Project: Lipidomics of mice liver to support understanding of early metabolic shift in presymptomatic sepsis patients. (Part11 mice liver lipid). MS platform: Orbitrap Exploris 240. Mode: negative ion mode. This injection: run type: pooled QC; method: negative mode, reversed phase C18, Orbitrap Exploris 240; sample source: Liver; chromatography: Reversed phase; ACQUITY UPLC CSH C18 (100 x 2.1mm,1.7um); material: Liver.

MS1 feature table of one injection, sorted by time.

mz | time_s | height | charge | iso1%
656.021 | 84 | 5.0e5 | 1 | 65
520.266 | 84 | 4.8e5 | - | -
609.039 | 84 | 3.7e5 | 1 | 35
650.223 | 84 | 3.2e5 | - | -
203.074 | 84 | 3.1e5 | - | -
201.071 | 84 | 3.0e5 | - | -
646.073 | 84 | 2.9e5 | - | -
991.203 | 84 | 2.1e5 | - | -
674.025 | 84 | 1.9e5 | - | -
507.121 | 85 | 1.7e6 | 1 | 40
621.092 | 85 | 1.3e6 | 1 | 54
551.087 | 85 | 9.3e5 | 1 | 54
203.087 | 85 | 9.0e5 | - | -
487.113 | 85 | 8.8e5 | 1 | 44
544.038 | 85 | 7.9e5 | - | -
445.084 | 85 | 7.5e5 | - | -
419.051 | 85 | 6.9e5 | - | -
526.090 | 85 | 5.0e5 | 1 | 39
575.070 | 85 | 3.3e5 | - | -
621.000 | 85 | 2.7e5 | - | -
696.304 | 85 | 2.7e5 | - | -
951.174 | 85 | 2.5e5 | - | -
669.114 | 85 | 2.4e5 | 1 | 52
607.007 | 85 | 2.3e5 | - | -
541.100 | 85 | 2.2e5 | - | -
592.101 | 85 | 2.2e5 | - | -
605.005 | 85 | 2.1e5 | - | -
285.065 | 85 | 1.8e5 | - | -
227.493 | 85 | 1.7e5 | - | -
716.130 | 85 | 1.7e5 | - | -
581.061 | 85 | 1.7e6 | 1 | 43
499.071 | 85 | 1.5e6 | - | -
590.041 | 85 | 1.1e6 | 1 | 61
549.091 | 85 | 8.6e5 | - | -
645.992 | 85 | 8.0e5 | 1 | 55
501.068 | 85 | 5.9e5 | 1 | 44
550.090 | 85 | 5.5e5 | - | -
545.040 | 85 | 4.6e5 | - | -
561.041 | 85 | 4.3e5 | - | -
491.090 | 85 | 3.8e5 | - | -
533.118 | 85 | 3.3e5 | - | -
434.103 | 85 | 3.1e5 | - | -
546.037 | 85 | 2.8e5 | - | -
974.155 | 85 | 2.8e5 | 1 | 77
576.070 | 85 | 2.4e5 | - | -
534.118 | 85 | 2.4e5 | - | -
634.334 | 85 | 2.3e5 | - | -
387.097 | 85 | 2.3e5 | - | -
623.000 | 85 | 2.2e5 | - | -
1440.271 | 85 | 2.0e5 | - | -
313.078 | 85 | 1.9e5 | - | -
591.137 | 85 | 1.9e5 | - | -
965.206 | 85 | 1.8e5 | - | -
604.043 | 85 | 1.8e5 | - | -
635.000 | 85 | 1.8e5 | - | -
580.018 | 85 | 1.7e5 | - | -
1012.127 | 86 | 1.3e6 | 1 | 101
733.047 | 86 | 2.6e5 | 1 | 45
435.100 | 86 | 2.2e5 | - | -
567.056 | 86 | 1.9e5 | - | -
407.157 | 86 | 1.6e5 | - | -
1014.125 | 87 | 1.7e6 | 1 | 63
589.978 | 87 | 1.2e6 | 1 | 26
645.073 | 87 | 6.2e5 | - | -
493.069 | 87 | 5.6e5 | 1 | 42
599.320 | 87 | 5.1e5 | 1 | 56
608.987 | 87 | 4.8e5 | 1 | 33
594.013 | 87 | 3.9e5 | - | -
623.954 | 87 | 3.4e5 | 1 | 45
621.957 | 87 | 2.7e5 | - | -
583.985 | 87 | 2.5e5 | - | -
619.016 | 87 | 2.5e5 | - | -
647.071 | 87 | 1.6e5 | - | -
546.281 | 89 | 3.5e5 | - | -
608.252 | 89 | 3.5e5 | 1 | 32
485.338 | 89 | 3.3e5 | - | -
504.067 | 89 | 2.3e5 | 1 | 46
678.978 | 89 | 2.3e5 | - | -
524.299 | 89 | 2.1e5 | - | -
523.126 | 89 | 1.8e5 | 1 | 38
676.239 | 89 | 1.7e5 | - | -
426.103 | 90 | 1.8e5 | - | -
563.033 | 91 | 1.8e6 | 1 | 46
433.103 | 91 | 5.2e5 | - | -
299.026 | 91 | 3.0e5 | 1 | 21
581.958 | 91 | 2.9e5 | 1 | 52
655.976 | 91 | 2.6e5 | 1 | 57
645.948 | 91 | 2.1e5 | 1 | 46
549.070 | 91 | 8.5e5 | 1 | 39
609.037 | 93 | 1.5e6 | 1 | 41
493.069 | 93 | 1.1e6 | 1 | 33
371.066 | 93 | 5.6e5 | 1 | 33
449.043 | 93 | 2.3e5 | 1 | 36
581.043 | 93 | 2.0e5 | 1 | 56
521.079 | 93 | 1.8e5 | 1 | 48
655.062 | 94 | 6.8e5 | 1 | 54
617.934 | 94 | 1.8e5 | 1 | 43
554.346 | 95 | 1.7e5 | 1 | 30
681.096 | 98 | 7.4e5 | 1 | 56
700.021 | 98 | 1.7e5 | 1 | 61
